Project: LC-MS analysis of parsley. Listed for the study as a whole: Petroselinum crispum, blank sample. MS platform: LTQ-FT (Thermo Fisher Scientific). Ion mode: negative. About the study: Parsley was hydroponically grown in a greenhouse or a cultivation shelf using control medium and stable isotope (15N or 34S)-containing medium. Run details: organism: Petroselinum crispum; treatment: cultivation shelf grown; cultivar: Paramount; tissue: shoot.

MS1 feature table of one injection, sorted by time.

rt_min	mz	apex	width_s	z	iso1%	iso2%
44.80	845.216	9.1e4	12	1	36	-
44.80	843.200	6.3e4	10	1	49	-
44.80	737.180	4.6e4	21	1	55	-
44.80	477.162	4.2e4	17	1	31	-
44.80	779.281	4.1e4	14	1	42	-
44.80	525.183	4.0e4	17	-	-	-
44.80	511.240	3.6e4	14	-	-	-
44.80	977.259	3.3e4	15	-	-	-
44.80	851.301	3.3e4	17	-	-	-
44.80	862.205	3.2e4	17	1	58	-
44.80	1125.297	3.2e4	15	1	43	-
44.80	915.352	3.0e4	12	-	-	-
44.80	347.117	2.8e4	21	-	-	-
44.80	1087.281	2.7e4	10	-	-	-
44.80	819.237	2.7e4	10	-	-	-
44.80	741.262	2.7e4	10	-	-	-
44.80	899.283	2.4e4	15	1	41	-
44.80	649.142	2.3e4	12	-	-	-
44.80	897.305	2.3e4	10	-	-	-
44.80	549.183	2.1e4	25	-	-	-
44.83	927.278	9.0e4	13	1	43	-
44.83	759.219	7.5e4	13	1	28	-
44.83	599.256	6.0e4	13	1	33	-
44.83	865.298	4.7e4	11	-	-	-
44.83	879.351	4.6e4	13	1	44	-
44.83	1257.321	3.8e4	13	1	82	-
44.83	827.263	3.6e4	17	1	45	-
44.83	877.298	3.0e4	13	-	-	-
44.83	1263.405	2.9e4	11	-	-	-
44.83	1247.371	2.4e4	10	-	-	-
44.87	1105.234	8.1e4	13	1	48	-
44.87	1011.357	6.7e4	11	1	44	-
44.87	690.934	4.6e4	13	-	-	-
44.87	552.752	4.0e4	23	-	-	-
44.87	545.116	3.9e4	28	-	-	-
44.87	1235.300	3.9e4	15	1	48	-
44.87	413.097	3.5e4	30	-	-	-
44.87	1105.484	3.0e4	11	-	-	-
44.87	841.280	2.4e4	19	1	59	-
44.87	971.305	2.4e4	13	-	-	-
44.91	717.117	9.7e4	17	1	31	-
44.91	937.283	6.0e4	15	1	35	-
44.91	923.341	5.8e4	13	-	-	-
44.91	985.321	5.2e4	11	1	50	-
44.91	1069.401	4.8e4	11	1	55	-
44.91	1255.364	4.0e4	9	-	-	-
44.91	1223.299	3.7e4	19	1	66	-
44.91	817.260	3.6e4	13	-	-	-
44.91	1313.405	3.4e4	26	1	68	-
44.91	411.087	3.1e4	15	-	-	-
44.91	413.101	3.0e4	15	-	-	-
44.91	915.280	2.8e4	15	-	-	-
44.91	961.318	2.5e4	15	-	-	-
44.91	823.221	2.4e4	13	1	56	-
44.91	947.413	2.3e4	21	-	-	-
44.94	1117.293	1.1e5	19	1	60	-
44.94	1285.354	8.5e4	15	1	55	-
44.94	1163.278	8.1e4	11	1	54	-
44.94	1294.347	5.8e4	19	-	-	-
44.94	995.326	5.6e4	13	-	-	-
44.94	1281.343	5.0e4	21	1	47	-
44.94	325.093	4.2e4	21	-	-	-
44.94	920.248	4.0e4	13	-	-	-
44.94	885.305	3.9e4	28	-	-	-
44.94	305.016	2.5e4	19	-	-	-
44.94	883.213	2.3e4	21	-	-	-
44.98	615.193	5.2e4	17	-	-	-
44.98	935.341	4.7e4	21	1	30	-
44.98	633.241	4.5e4	17	-	-	-
44.98	520.718	3.8e4	67	-	-	-
44.98	1045.343	3.7e4	17	-	-	-
44.98	1071.287	3.3e4	17	-	-	-
44.98	935.155	3.0e4	21	-	-	-
44.98	520.341	2.9e4	65	-	-	-
44.98	939.350	2.9e4	13	-	-	-
44.98	751.778	2.8e4	60	-	-	-
44.98	561.637	2.7e4	67	-	-	-
44.98	502.519	2.7e4	48	-	-	-
44.98	919.193	2.1e4	21	-	-	-
44.98	899.321	2.1e4	11	-	-	-
44.98	934.147	2.1e4	19	-	-	-
45.01	368.107	9.9e4	17	-	-	-
45.01	562.956	9.1e4	67	-	-	-
45.01	939.226	5.7e4	17	-	-	-
45.01	481.137	5.4e4	65	-	-	-
45.01	881.181	4.8e4	17	1	43	-
45.01	939.216	4.7e4	17	1	59	-
45.01	518.840	4.6e4	65	-	-	-
45.01	518.467	4.4e4	68	-	-	-
45.01	1381.889	3.9e4	19	-	-	-
45.01	940.309	3.7e4	11	1	38	-
45.01	1019.365	3.6e4	15	-	-	-
45.01	482.104	3.5e4	68	-	-	-
45.01	881.280	3.4e4	19	1	43	88
45.01	909.363	2.8e4	11	-	-	-
45.01	564.723	2.6e4	61	-	-	-
45.01	881.309	2.6e4	19	-	-	-
45.01	1005.456	2.2e4	24	-	-	-
45.05	1103.385	7.8e4	15	1	47	18
45.05	516.977	7.4e4	68	-	-	-
